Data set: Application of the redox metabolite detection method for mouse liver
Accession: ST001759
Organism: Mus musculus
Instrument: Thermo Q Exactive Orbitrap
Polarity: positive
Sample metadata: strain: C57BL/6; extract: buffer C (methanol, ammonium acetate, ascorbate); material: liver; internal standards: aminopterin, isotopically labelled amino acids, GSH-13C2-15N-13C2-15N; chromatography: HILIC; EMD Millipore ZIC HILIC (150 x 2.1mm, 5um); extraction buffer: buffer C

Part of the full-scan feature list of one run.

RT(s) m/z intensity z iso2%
580 352.054 4.4e5 1 -
580 562.094 3.5e5 - -
583 222.079 1.1e6 1 4
583 106.050 8.1e5 - -
583 102.055 5.6e5 - -
583 513.139 3.4e5 1 -
585 118.061 5.1e5 - -
585 238.045 4.2e5 - -
585 249.108 4.1e5 1 -
585 250.093 3.8e5 - -
585 425.044 3.3e5 1 -
586 399.144 1.2e7 1 4
586 206.055 1.8e6 1 -
586 216.063 1.7e6 1 -
586 114.091 7.6e5 - -
586 582.061 5.8e5 1 -
589 367.139 6.0e6 1 2
589 98.984 9.7e5 - -
589 184.008 3.1e5 - -
591 560.079 6.0e6 1 5
591 262.050 3.9e6 - -
591 743.145 3.5e5 1 -
592 184.073 2.1e8 1 1
592 74.096 8.6e6 - -
592 378.068 1.3e6 1 -
592 185.070 7.0e5 - -
592 125.000 7.0e5 - -
592 134.045 6.7e5 1 -
592 298.096 4.7e5 1 -
594 162.076 8.1e5 1 -
594 136.062 3.6e5 - -
594 144.066 3.1e5 - -
597 98.984 2.9e6 - -
597 159.076 1.3e6 1 -
597 367.016 7.0e5 1 -
597 140.011 4.4e5 - -
597 306.058 3.2e5 - -
597 302.063 3.1e5 - -
598 173.021 1.2e7 1 1
598 195.003 3.4e6 1 -
598 333.140 2.3e6 1 2
598 345.034 2.1e6 1 3
598 176.103 1.4e6 1 -
598 306.129 6.1e5 1 8
598 164.074 5.2e5 1 -
598 218.150 4.9e5 1 -
598 250.998 4.1e5 - -
598 388.998 3.7e5 - -
598 561.012 3.0e5 - -
600 218.079 5.1e5 - -
602 428.036 4.0e6 1 3
602 497.057 7.6e5 1 -
602 519.039 4.7e5 1 -
602 450.019 3.0e5 - -
606 325.043 4.8e6 1 2
606 249.063 4.1e5 - -
608 205.082 3.9e6 1 -
608 608.089 2.6e6 1 6
608 204.087 1.5e6 1 21
608 347.025 7.9e5 1 -
608 138.055 5.3e5 1 -
608 360.150 4.0e5 1 -
608 245.113 3.6e5 - -
611 166.071 3.4e6 1 4
611 489.115 3.2e6 1 4
611 630.071 6.7e5 1 -
611 365.105 4.2e5 1 -
611 276.119 3.2e5 - -
613 74.096 6.7e6 - -
613 176.067 1.5e6 1 -
613 353.112 3.7e5 - -
615 357.122 6.0e5 1 -
619 175.083 1.8e6 1 -
619 231.097 2.9e5 - -
624 349.054 2.6e6 1 2
624 137.046 1.0e6 1 -
624 371.036 8.9e5 1 -
626 364.121 4.0e5 1 -
626 146.165 3.1e5 - -
628 277.139 1.1e6 1 -
628 232.140 2.9e5 - -
633 164.008 2.9e5 - -
635 142.026 7.9e5 - -
635 118.086 7.9e5 - -
635 342.139 4.7e5 - -
635 309.129 4.6e5 - -
635 162.113 3.0e5 - -
637 324.059 6.9e5 1 -
639 283.019 8.0e5 1 -
639 379.084 5.7e5 1 -
639 374.129 5.1e5 1 -
639 243.026 3.9e5 - -
641 142.948 3.8e5 - -
641 335.073 3.7e5 - -
648 223.075 2.9e5 - -
652 219.005 1.1e6 1 -
652 313.029 8.4e5 1 -
652 237.016 6.0e5 1 -
652 447.067 5.3e5 1 -
652 273.037 5.3e5 1 -
654 74.096 4.5e6 - -
654 527.159 3.0e5 - -
657 589.044 7.0e5 1 -
657 252.992 3.1e5 - -
659 405.009 2.0e6 1 3
659 422.036 1.0e6 1 3
659 584.089 9.8e5 1 6
661 104.107 5.7e6 - -
668 74.096 5.4e6 - -
670 364.065 6.1e6 1 2
670 386.047 1.2e6 1 -
670 291.130 7.5e5 1 -
670 152.057 6.6e5 1 -
672 744.082 9.8e5 1 -
672 127.039 4.2e5 - -
674 104.107 2.6e7 - -
676 283.019 1.3e6 1 -
676 225.016 6.8e5 1 -
676 127.039 6.1e5 1 -
676 261.037 4.5e5 - -
676 243.026 3.9e5 - -
676 207.005 3.4e5 - -
679 427.095 1.5e6 1 8
679 123.055 1.0e6 1 -
681 74.096 5.3e6 - -
683 105.110 1.4e6 1 -
683 560.079 6.2e5 - -
685 655.170 3.9e5 1 -
687 74.096 4.8e6 - -
694 128.954 3.0e5 - -
700 74.097 4.0e6 - -
703 265.111 6.9e5 1 -
705 74.096 5.7e6 - -
705 175.144 3.2e5 1 -
705 657.124 3.1e5 1 -
707 635.141 3.5e6 1 10
707 651.109 3.6e5 1 17
707 242.642 3.2e5 2 -
709 613.158 2.9e7 1 10
709 307.083 3.7e6 2 -
709 308.091 9.0e5 1 5
709 484.117 3.1e5 1 -
709 308.081 2.9e5 - -
711 711.126 3.5e5 1 17
716 556.137 2.9e5 1 -
718 74.097 3.4e6 - -
722 203.150 1.2e6 1 -
729 128.954 4.4e5 - -
736 464.081 5.4e5 1 -
738 74.096 3.8e6 - -
742 128.954 5.2e5 - -
744 74.097 3.6e6 - -
751 74.097 3.5e6 - -
755 298.187 1.3e6 1 -
755 128.954 6.2e5 - -
757 306.075 2.9e5 - -
762 74.096 3.5e6 - -
764 115.087 4.4e5 - -
768 189.160 3.3e6 1 -
773 74.096 3.9e6 - -
773 116.071 1.9e6 1 -
773 133.097 1.7e6 1 -
773 115.087 6.3e5 - -
777 128.954 6.1e5 - -
786 74.096 3.6e6 - -
797 74.097 2.9e6 - -
797 128.954 7.1e5 - -
803 74.096 3.1e6 - -
806 161.128 8.6e5 - -
812 74.096 3.5e6 - -
812 128.954 7.5e5 - -
821 74.096 3.9e6 - -
821 130.159 4.0e5 - -
847 130.086 4.5e6 1 -
847 191.077 5.8e5 - -
850 147.113 8.3e6 1 -
850 169.095 4.1e5 - -
851 74.096 5.2e6 - -
851 246.181 4.5e6 1 1
866 128.954 6.4e5 - -
872 137.071 9.8e5 - -
881 175.119 9.1e5 1 -
887 74.096 4.1e6 - -
887 118.086 7.0e5 - -
889 185.127 4.3e5 - -
892 128.953 7.6e5 - -
905 342.139 4.4e5 1 -
912 74.096 4.4e6 - -
918 74.097 4.4e6 - -
957 74.096 5.2e6 - -
987 128.954 6.6e5 - -
1008 74.096 4.6e6 - -
1010 130.159 3.3e5 - -
1019 74.097 4.7e6 - -
1035 128.954 6.0e5 - -
1044 74.096 4.3e6 - -
1050 74.097 5.0e6 - -
1050 139.123 4.5e5 - -
1050 113.107 3.4e5 - -
1056 128.954 5.6e5 - -
